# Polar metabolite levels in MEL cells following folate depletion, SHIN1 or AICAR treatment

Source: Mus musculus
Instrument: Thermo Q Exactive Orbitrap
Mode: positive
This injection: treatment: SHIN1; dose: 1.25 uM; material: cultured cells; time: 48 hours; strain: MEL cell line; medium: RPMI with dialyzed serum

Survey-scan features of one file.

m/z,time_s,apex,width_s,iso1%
422.166,214,3.2e5,3,-
380.119,214,3.0e5,19,-
511.162,214,2.9e5,10,-
361.057,214,2.4e5,11,-
315.130,215,5.7e5,13,-
512.160,215,4.7e5,12,12
447.105,215,4.0e5,13,-
393.287,215,3.1e5,4,-
174.040,215,3.0e5,10,-
382.098,215,2.7e5,16,-
259.056,215,2.3e5,9,-
421.162,215,9.5e5,11,-
353.125,217,1.4e6,11,-
113.081,217,1.1e6,9,-
113.062,217,1.1e6,16,-
187.096,217,9.6e5,23,-
371.126,217,8.1e5,8,-
189.059,217,6.3e5,13,-
359.076,217,6.3e5,9,23
217.119,217,5.3e5,23,-
380.100,217,3.1e5,13,-
113.059,218,1.3e6,10,-
317.050,218,1.2e6,20,-
245.077,218,1.0e6,26,-
319.084,218,7.8e5,13,-
458.094,218,5.3e5,9,24
455.195,218,4.8e5,11,-
244.079,218,3.1e5,11,-
243.061,218,2.9e5,39,-
353.108,218,2.8e5,4,-
420.166,218,2.7e5,9,-
272.106,218,2.3e5,6,-
429.148,218,4.9e5,10,9
113.079,219,1.3e6,16,-
113.083,219,9.5e5,11,-
298.108,219,5.5e5,7,-
91.717,219,5.2e5,16,-
199.035,219,4.8e5,24,-
268.104,219,2.5e5,4,-
721.595,219,2.3e5,7,-
